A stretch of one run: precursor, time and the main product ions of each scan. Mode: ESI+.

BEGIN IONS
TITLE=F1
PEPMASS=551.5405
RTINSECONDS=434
188.112 446
226.895 510
237.132 457
280.794 457
348.095 478
362.291 468
435.199 510
449.152 542
453.193 531
461.236 468
479.276 542
501.501 542
505.279 850
506.706 489
508.241 553
509.261 468
523.267 584
524.278 999
533.258 871
534.290 882
534.428 478
548.344 521
END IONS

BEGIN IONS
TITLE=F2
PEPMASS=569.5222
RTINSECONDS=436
126.089 365
158.964 365
182.100 349
235.127 341
357.237 341
363.246 397
371.246 388
436.071 428
441.218 404
465.229 492
466.277 428
484.208 420
494.264 468
499.285 380
510.229 500
511.222 349
525.244 484
526.265 539
537.205 523
540.208 349
567.291 999
568.022 436
END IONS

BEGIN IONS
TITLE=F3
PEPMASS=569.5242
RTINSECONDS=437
226.949 671
336.025 397
368.316 389
380.893 412
398.357 442
430.918 427
468.704 358
481.189 610
493.257 419
510.224 923
510.341 374
512.230 633
519.201 473
519.375 358
525.241 999
526.253 542
537.251 366
540.189 435
541.211 664
567.283 694
567.351 503
567.856 381
END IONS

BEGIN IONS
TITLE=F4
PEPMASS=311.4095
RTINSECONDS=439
161.099 489
169.013 372
193.192 489
200.086 595
233.929 404
237.081 510
250.142 595
251.105 457
252.104 999
253.102 531
270.936 415
273.280 383
274.103 393
279.232 404
283.113 585
291.949 489
295.184 436
302.230 383
303.168 500
309.138 404
309.197 383
309.234 383
END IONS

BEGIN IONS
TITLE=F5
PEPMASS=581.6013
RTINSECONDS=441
109.062 587
136.927 515
152.098 515
188.100 453
195.096 546
235.130 453
255.179 526
277.148 546
294.166 453
311.259 628
431.964 453
470.489 567
495.194 546
495.264 999
503.134 515
507.150 505
512.786 464
512.834 453
529.188 453
553.275 762
578.422 680
579.891 526
END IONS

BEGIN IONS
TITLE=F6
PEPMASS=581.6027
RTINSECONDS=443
45.028 315
95.065 322
137.053 296
183.992 322
276.942 302
401.185 322
421.131 329
421.238 427
422.245 342
435.265 296
442.895 296
465.228 487
466.234 296
493.262 440
494.263 835
535.229 355
552.262 302
553.275 743
571.788 322
578.354 348
578.418 408
579.223 999
END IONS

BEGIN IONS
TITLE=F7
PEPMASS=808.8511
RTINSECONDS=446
226.954 108
363.205 113
383.701 121
477.315 130
483.176 117
485.309 108
500.660 104
502.317 110
503.311 126
558.789 110
574.336 999
575.335 639
576.340 401
577.345 147
588.369 126
634.354 362
635.358 158
676.404 193
748.417 230
749.416 150
754.423 110
769.881 102
END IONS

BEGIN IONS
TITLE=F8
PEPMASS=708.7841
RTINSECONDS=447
141.069 59
176.066 234
187.136 67
197.076 83
221.112 70
222.051 76
224.086 338
225.085 64
277.212 142
353.218 58
361.234 64
386.841 64
399.243 59
428.241 60
441.765 65
451.300 253
452.302 76
534.339 999
535.342 334
536.349 109
668.876 64
706.186 60
END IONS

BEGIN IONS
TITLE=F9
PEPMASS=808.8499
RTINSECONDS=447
117.073 56
135.050 56
183.175 80
228.059 52
247.239 57
430.199 55
430.290 54
502.311 229
503.316 141
556.318 88
574.332 999
575.337 292
576.337 52
584.740 49
604.372 90
634.356 231
635.348 117
636.366 81
677.403 100
679.456 52
748.415 149
749.428 102
END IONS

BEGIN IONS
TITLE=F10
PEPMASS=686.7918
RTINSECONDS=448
107.085 86
109.099 87
149.136 86
165.185 98
181.137 109
204.108 82
211.084 78
238.224 79
247.245 120
252.162 76
288.922 125
445.130 87
458.183 78
494.347 999
495.348 308
496.354 124
497.354 114
668.440 163
670.508 95
672.235 89
684.266 132
684.490 105
END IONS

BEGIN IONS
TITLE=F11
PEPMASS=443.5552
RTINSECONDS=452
109.101 932
173.085 899
207.204 716
213.068 783
238.169 932
259.117 816
285.138 866
307.071 783
314.271 733
340.152 733
342.136 916
342.173 949
353.326 700
374.247 783
376.853 700
377.193 799
400.253 799
422.009 999
423.278 733
423.347 700
424.216 883
441.235 700
END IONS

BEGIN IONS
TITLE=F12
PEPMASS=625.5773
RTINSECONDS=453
166.117 409
386.301 386
405.105 378
475.205 519
475.686 401
487.217 480
502.236 559
505.054 401
513.228 551
532.525 456
545.283 456
547.229 960
548.229 519
549.225 386
553.233 464
575.229 496
589.240 598
604.257 378
607.252 739
608.251 582
618.322 472
623.375 999
END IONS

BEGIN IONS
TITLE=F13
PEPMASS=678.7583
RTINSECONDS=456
105.072 98
130.085 211
155.099 98
165.124 134
183.175 111
195.018 100
316.193 123
422.318 102
423.334 136
444.307 999
445.310 364
479.927 113
491.680 119
551.316 104
563.280 109
569.744 98
598.422 98
618.398 901
619.396 336
620.399 106
636.417 107
649.312 100
END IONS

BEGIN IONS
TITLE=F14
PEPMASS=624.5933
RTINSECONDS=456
183.003 120
466.226 173
475.211 234
487.208 128
487.238 181
493.286 124
501.222 326
502.232 242
503.249 244
518.248 173
519.262 114
520.273 128
522.248 122
523.257 147
530.222 201
530.237 104
530.254 114
546.246 173
547.255 407
563.264 104
606.270 999
607.271 368
END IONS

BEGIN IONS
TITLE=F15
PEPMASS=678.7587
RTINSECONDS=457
121.074 101
226.796 95
226.952 171
247.239 221
257.220 88
283.126 86
293.247 127
294.200 109
422.327 118
423.187 90
444.305 999
445.256 113
445.310 226
499.120 90
505.338 92
517.861 104
579.824 94
603.220 94
618.400 353
619.394 279
631.882 88
677.247 127
END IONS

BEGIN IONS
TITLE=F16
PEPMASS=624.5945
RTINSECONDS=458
421.246 83
459.212 82
466.230 87
472.169 86
475.213 101
485.234 91
494.286 85
501.227 224
502.230 129
503.236 247
504.250 90
518.254 211
521.275 97
523.258 98
530.256 165
546.255 101
547.253 254
548.253 128
580.281 102
606.268 999
607.270 406
608.274 93
END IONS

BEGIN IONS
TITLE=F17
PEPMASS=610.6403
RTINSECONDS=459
124.126 360
227.105 404
283.256 389
308.144 999
309.155 617
331.218 419
375.163 404
415.313 345
456.206 536
457.197 419
461.221 338
462.273 668
462.885 419
531.227 367
533.072 360
554.287 353
559.697 404
566.094 353
592.251 404
592.411 353
608.239 382
608.410 441
END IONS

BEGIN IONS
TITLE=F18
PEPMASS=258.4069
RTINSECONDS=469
119.965 73
168.082 68
178.985 62
179.960 67
190.167 60
197.021 76
213.027 71
216.942 65
219.107 87
231.062 56
239.119 79
239.227 68
253.811 57
256.070 62
256.262 999
END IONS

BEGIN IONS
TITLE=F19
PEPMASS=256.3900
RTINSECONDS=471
103.075 708
128.951 817
130.122 963
147.888 854
148.986 690
149.129 708
158.154 708
167.145 945
167.912 763
171.974 727
181.976 727
187.054 836
187.176 999
188.978 890
195.127 672
195.928 836
207.175 690
211.210 763
214.922 708
215.894 727
216.983 745
233.169 872
END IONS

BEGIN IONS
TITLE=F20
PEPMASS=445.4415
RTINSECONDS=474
164.075 602
205.121 558
225.970 999
226.075 514
226.953 646
258.144 705
259.117 779
313.277 661
333.161 573
340.126 925
341.875 514
350.329 588
350.668 588
365.316 573
376.980 529
377.866 602
401.170 602
421.266 543
430.220 543
437.252 617
443.332 999
END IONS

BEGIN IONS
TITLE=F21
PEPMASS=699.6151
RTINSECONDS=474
158.962 199
173.129 123
220.931 222
287.873 125
288.920 115
372.217 118
424.903 123
457.707 123
496.368 138
509.219 115
535.348 128
537.217 163
553.242 186
563.225 135
564.237 161
565.205 999
566.219 143
566.368 153
612.256 825
613.264 319
614.259 248
697.652 128
END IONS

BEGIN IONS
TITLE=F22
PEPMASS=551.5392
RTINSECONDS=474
172.094 248
236.147 278
265.095 254
288.919 266
360.926 260
416.193 248
433.251 254
450.245 260
461.234 420
462.230 349
464.218 284
474.754 260
478.237 331
480.285 313
493.234 260
500.303 319
504.246 266
521.244 266
523.265 490
533.262 999
534.257 266
549.341 325
END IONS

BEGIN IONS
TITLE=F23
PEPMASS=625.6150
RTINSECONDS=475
371.450 107
380.094 114
451.207 181
465.225 386
466.237 181
479.243 453
480.250 487
493.257 280
507.275 181
532.187 120
533.247 209
537.248 154
537.294 129
551.266 185
552.275 999
553.275 470
565.279 986
566.286 344
567.272 221
568.281 122
580.738 122
593.277 158
END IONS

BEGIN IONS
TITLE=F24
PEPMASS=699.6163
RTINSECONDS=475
250.129 183
288.918 158
325.029 140
412.286 143
430.904 201
480.203 134
498.899 155
508.362 268
516.179 216
564.231 177
565.204 771
566.207 207
567.251 134
598.246 155
599.241 177
611.770 149
612.179 162
612.262 999
613.259 615
625.225 210
640.250 189
657.094 171
END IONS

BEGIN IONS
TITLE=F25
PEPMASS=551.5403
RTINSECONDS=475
128.958 333
197.100 291
270.194 298
288.921 291
298.988 340
378.188 326
388.970 312
419.248 305
434.250 361
435.231 326
441.361 361
449.231 589
463.211 326
478.225 305
484.218 326
494.222 319
523.214 437
523.271 999
533.253 895
534.256 485
548.546 319
549.329 354
END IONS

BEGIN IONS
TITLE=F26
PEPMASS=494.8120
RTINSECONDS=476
126.053 695
145.068 651
205.042 536
226.943 608
238.102 579
270.316 869
288.919 999
295.246 521
311.165 622
314.917 651
331.257 637
333.099 781
366.257 825
378.865 565
383.151 608
390.970 536
421.177 536
438.181 869
438.239 839
443.340 565
483.194 521
493.286 420
END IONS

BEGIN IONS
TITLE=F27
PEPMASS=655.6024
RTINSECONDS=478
156.946 624
201.044 520
391.198 541
424.691 510
430.191 541
467.208 500
470.191 791
492.214 562
519.245 500
550.254 572
553.239 531
563.245 749
568.273 999
584.308 583
588.432 510
597.283 562
602.107 583
602.810 531
640.792 500
652.246 562
653.222 604
653.266 780
END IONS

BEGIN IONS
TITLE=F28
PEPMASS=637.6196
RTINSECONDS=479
226.950 949
294.951 420
362.920 747
446.237 622
486.255 420
487.252 420
489.228 420
491.226 420
501.221 588
503.210 428
519.280 546
530.219 470
546.254 747
547.249 941
550.257 714
563.265 437
577.278 647
579.261 437
605.281 999
606.275 420
620.299 478
634.455 907
END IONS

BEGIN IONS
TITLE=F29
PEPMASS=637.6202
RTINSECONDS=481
226.951 492
305.160 485
313.267 554
474.226 547
485.231 424
489.224 472
501.223 670
502.234 492
503.208 417
503.238 479
529.220 465
546.258 554
573.251 602
574.258 520
575.214 479
578.298 417
605.277 999
606.278 636
606.380 534
620.293 923
635.340 650
635.435 485
END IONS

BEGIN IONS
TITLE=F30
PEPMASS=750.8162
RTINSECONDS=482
122.141 73
125.061 70
162.156 81
166.125 70
202.105 180
247.237 69
275.240 93
476.339 91
477.334 113
494.344 114
516.329 901
517.330 401
576.346 176
641.327 71
682.313 90
690.415 999
691.420 285
692.420 128
709.380 186
710.396 97
711.379 109
712.395 109
END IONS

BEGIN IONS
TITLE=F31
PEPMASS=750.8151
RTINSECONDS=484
163.151 46
183.175 90
200.090 65
202.107 202
247.241 55
262.136 63
275.235 63
276.288 46
476.337 57
496.365 62
516.329 999
517.332 228
518.334 57
576.346 159
577.349 72
690.418 470
691.419 244
692.423 51
709.383 71
709.402 74
710.392 66
713.387 50
END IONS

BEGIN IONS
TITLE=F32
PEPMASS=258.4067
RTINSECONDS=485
56.917 648
103.071 841
117.067 631
123.115 666
156.889 683
172.180 911
185.114 718
189.997 771
191.996 613
203.015 631
214.910 736
219.099 718
223.087 736
224.134 613
234.935 894
239.239 666
240.262 999
256.260 526
256.306 701
256.889 613
END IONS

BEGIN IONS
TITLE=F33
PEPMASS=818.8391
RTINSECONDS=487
196.885 89
219.049 128
226.951 107
332.162 122
335.227 111
401.102 87
498.352 95
516.331 262
517.336 93
537.620 87
565.662 87
567.766 89
626.468 84
635.815 99
690.410 212
691.430 173
703.725 84
713.821 87
750.438 999
750.630 99
751.443 330
815.487 87
END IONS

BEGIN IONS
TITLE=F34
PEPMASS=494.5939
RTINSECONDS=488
121.101 234
163.113 385
184.176 266
200.094 252
202.106 999
224.111 247
226.951 330
229.073 243
237.218 261
239.128 252
288.920 559
293.249 394
294.248 325
363.307 376
381.285 243
386.185 225
396.798 307
451.361 225
476.333 339
477.357 234
491.257 243
492.281 298
END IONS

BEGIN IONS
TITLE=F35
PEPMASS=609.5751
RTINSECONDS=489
356.867 299
449.238 313
476.224 383
477.226 397
478.229 471
485.234 509
486.208 294
487.241 509
499.213 345
500.220 406
503.243 546
504.254 789
515.238 528
518.222 355
521.258 770
531.238 999
532.237 392
550.257 915
551.262 397
559.232 821
560.241 336
591.263 765
END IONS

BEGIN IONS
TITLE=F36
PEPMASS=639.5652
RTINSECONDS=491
284.135 115
463.218 156
480.213 202
506.197 128
507.199 180
508.207 159
519.205 149
521.217 130
535.231 149
547.195 153
552.238 999
553.238 394
554.245 157
563.227 118
564.236 115
565.210 143
565.244 134
566.259 130
567.283 115
579.224 287
580.223 185
593.240 128
END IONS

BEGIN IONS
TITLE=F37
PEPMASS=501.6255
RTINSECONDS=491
154.110 516
161.061 505
176.024 550
182.017 471
183.062 426
226.945 685
251.105 426
256.112 628
262.220 561
289.134 595
336.266 471
353.705 527
362.902 685
388.872 606
397.159 471
409.188 449
412.193 494
431.732 449
445.702 471
482.258 662
499.283 550
499.323 999
END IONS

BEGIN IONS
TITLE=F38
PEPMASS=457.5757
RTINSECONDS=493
172.024 691
172.105 781
220.926 672
225.035 709
229.076 763
263.120 945
267.192 636
326.166 727
348.210 745
361.167 636
367.903 672
374.131 999
403.924 927
455.249 745
455.315 745
END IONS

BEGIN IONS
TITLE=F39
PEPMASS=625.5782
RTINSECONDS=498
448.230 52
451.212 84
465.230 76
466.235 79
477.224 61
487.226 63
491.205 50
492.212 95
492.245 80
493.261 90
503.250 90
536.244 131
537.250 125
538.255 111
539.261 97
547.242 75
550.211 56
565.245 135
566.253 56
594.796 53
623.249 999
623.360 50
END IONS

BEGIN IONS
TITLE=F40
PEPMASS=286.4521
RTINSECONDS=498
156.886 999
219.895 825
220.932 955
225.181 803
231.165 803
238.120 912
265.313 847
268.163 847
284.329 760
END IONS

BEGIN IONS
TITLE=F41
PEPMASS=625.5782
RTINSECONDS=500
424.896 47
451.211 60
452.208 46
465.229 53
466.233 103
489.193 58
491.210 42
492.210 81
493.219 60
494.263 55
505.240 49
521.256 60
536.239 68
538.253 201
547.234 84
548.239 74
549.212 50
563.226 44
564.234 41
565.245 121
566.245 48
623.250 999
END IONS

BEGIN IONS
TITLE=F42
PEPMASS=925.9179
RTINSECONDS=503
128.949 97
129.986 97
268.091 106
270.987 158
319.144 95
429.066 106
431.133 99
474.165 110
553.351 106
579.221 120
584.255 205
641.997 97
645.202 97
649.440 99
720.835 97
723.347 120
781.397 97
837.365 120
869.563 97
900.735 113
922.009 999
923.001 223
END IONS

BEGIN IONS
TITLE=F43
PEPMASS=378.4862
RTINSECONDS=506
144.919 810
154.941 716
237.224 848
242.922 999
246.114 848
298.124 754
298.207 735
312.127 660
339.954 943
376.305 660
END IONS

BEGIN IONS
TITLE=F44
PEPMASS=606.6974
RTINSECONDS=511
459.210 103
476.256 87
477.222 116
486.229 98
487.217 108
503.251 80
513.226 81
515.239 179
521.257 90
531.236 999
532.245 225
533.249 105
549.247 165
550.254 628
551.258 153
559.233 639
560.243 121
577.245 154
578.244 91
591.257 853
592.258 259
593.258 103
END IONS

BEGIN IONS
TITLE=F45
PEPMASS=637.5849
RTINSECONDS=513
226.952 161
288.926 150
362.922 157
433.229 150
446.159 127
474.240 237
477.225 618
478.227 123
491.207 771
492.208 385
492.249 220
501.221 324
502.229 180
519.236 199
520.234 133
536.240 999
537.243 407
538.243 155
563.226 320
564.227 172
593.281 138
635.493 125
END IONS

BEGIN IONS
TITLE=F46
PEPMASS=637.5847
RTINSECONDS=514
158.961 109
226.950 281
362.924 145
430.915 171
475.242 98
477.223 257
479.236 152
491.206 999
492.209 170
493.211 193
502.235 159
503.221 106
519.231 193
521.220 158
523.236 102
536.239 983
537.245 556
538.245 112
545.213 100
546.227 106
547.240 105
563.226 207
END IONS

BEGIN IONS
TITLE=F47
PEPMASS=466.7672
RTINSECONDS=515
116.065 835
133.089 622
158.992 622
163.107 655
215.196 688
242.283 606
270.323 671
271.236 622
271.319 851
272.247 720
283.286 655
289.241 606
306.249 819
350.877 590
357.117 671
422.344 737
450.275 622
450.925 753
454.787 999
464.148 622
END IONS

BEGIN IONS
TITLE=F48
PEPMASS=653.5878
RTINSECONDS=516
226.950 239
271.195 159
480.210 196
486.755 156
491.247 159
506.195 175
507.202 267
508.238 221
517.222 193
518.230 214
550.219 199
552.237 999
553.243 386
563.223 248
579.224 309
584.885 178
610.285 245
611.267 162
615.821 159
634.494 181
650.910 169
651.276 334
END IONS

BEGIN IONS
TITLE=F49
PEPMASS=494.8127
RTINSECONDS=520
47.032 306
215.889 268
226.946 824
231.014 300
234.060 318
265.180 268
270.319 506
283.173 549
286.114 306
288.919 999
333.081 331
361.032 293
368.205 300
381.289 281
395.709 306
401.876 300
415.066 281
446.340 306
459.190 287
474.295 406
477.398 275
483.710 281
END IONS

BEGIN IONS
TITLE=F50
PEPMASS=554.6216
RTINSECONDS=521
178.120 158
214.116 169
227.036 110
232.126 112
234.148 175
262.140 573
284.123 999
285.131 314
286.123 95
288.927 99
293.208 95
352.896 103
371.875 97
412.212 105
415.284 112
429.280 97
430.896 95
487.363 93
518.327 99
520.404 108
529.948 97
552.456 97
END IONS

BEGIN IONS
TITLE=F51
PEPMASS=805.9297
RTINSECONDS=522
158.967 899
226.955 832
249.123 982
263.129 666
284.121 733
288.920 999
315.305 716
388.856 716
428.340 816
438.856 683
446.270 716
492.223 749
499.374 650
527.194 832
533.375 832
554.468 716
598.685 966
620.223 766
682.505 666
709.140 782
784.709 716
800.928 932
END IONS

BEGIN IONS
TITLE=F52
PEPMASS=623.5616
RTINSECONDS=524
226.947 330
332.987 308
352.889 273
392.214 286
432.142 246
477.223 295
491.209 968
492.214 392
492.248 251
501.224 462
519.237 458
536.244 999
537.252 317
545.362 313
551.266 383
563.222 334
565.233 326
577.254 313
579.255 401
605.238 321
606.238 282
607.231 339
END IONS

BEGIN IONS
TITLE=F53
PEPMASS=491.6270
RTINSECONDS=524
177.071 787
182.051 999
189.057 727
216.918 651
220.935 893
270.317 954
274.801 636
288.938 712
289.107 545
295.126 651
317.663 681
329.835 575
378.311 651
379.297 409
383.242 742
392.311 545
397.219 530
463.733 591
467.249 803
488.343 500
END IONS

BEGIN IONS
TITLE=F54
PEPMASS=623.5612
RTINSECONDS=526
158.964 476
226.950 265
458.243 247
476.253 258
477.225 356
477.266 251
491.203 454
492.214 265
492.222 283
492.244 432
501.226 806
503.205 312
519.236 981
520.237 890
536.239 999
537.239 552
549.207 280
577.242 356
578.236 247
579.259 283
605.237 294
620.404 294
END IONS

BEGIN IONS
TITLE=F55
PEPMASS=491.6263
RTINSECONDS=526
228.053 500
235.133 444
243.021 633
288.914 999
288.968 588
289.120 577
289.844 488
290.790 466
347.175 522
351.201 544
354.963 455
371.760 444
376.830 544
378.293 777
379.294 555
392.308 444
426.288 555
427.295 588
463.746 466
485.834 455
488.453 522
489.304 866
END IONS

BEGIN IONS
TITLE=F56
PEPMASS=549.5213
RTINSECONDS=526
133.069 581
241.095 489
274.940 408
328.171 418
350.892 530
404.672 479
406.223 438
419.349 469
430.315 418
439.998 438
441.695 418
465.182 428
476.222 449
479.260 408
481.226 428
520.203 999
521.256 938
521.374 500
529.174 469
530.002 479
535.344 540
547.340 479
END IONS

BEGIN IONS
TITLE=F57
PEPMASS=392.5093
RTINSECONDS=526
97.966 741
107.091 672
164.968 689
226.024 810
231.855 620
242.884 603
251.045 723
291.812 672
308.142 689
308.932 999
344.651 689
345.261 861
351.286 775
352.287 603
373.250 637
373.300 706
390.299 465
END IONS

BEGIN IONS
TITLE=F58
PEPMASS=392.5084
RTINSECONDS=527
51.058 495
149.030 376
210.090 316
233.081 299
270.085 418
270.838 384
282.112 341
324.888 324
330.222 367
349.209 359
351.288 999
353.218 316
385.969 333
389.735 376
END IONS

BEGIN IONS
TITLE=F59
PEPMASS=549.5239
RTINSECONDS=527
220.931 321
250.119 328
332.165 335
393.205 321
409.196 335
414.291 607
436.230 450
448.175 343
448.221 435
451.247 364
461.234 314
463.210 685
466.228 578
473.233 328
475.211 450
479.234 357
497.486 364
506.267 385
520.209 921
521.256 999
522.260 578
547.343 343
END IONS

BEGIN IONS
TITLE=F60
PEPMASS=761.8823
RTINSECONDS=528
100.059 419
159.120 428
195.093 466
226.967 390
301.172 428
311.031 400
351.287 419
374.285 409
392.315 999
414.281 419
436.275 419
462.876 628
508.315 599
517.223 428
522.585 571
550.289 514
565.227 428
690.805 476
717.371 504
751.611 485
759.975 428
760.053 428
END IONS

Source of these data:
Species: Cyanobacteria
Mass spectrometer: maXis
Preparation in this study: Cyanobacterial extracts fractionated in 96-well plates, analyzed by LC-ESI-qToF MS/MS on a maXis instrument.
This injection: method: LC-ESI-qToF MS/MS, maXis
Project: Cyanobacteria
Accession: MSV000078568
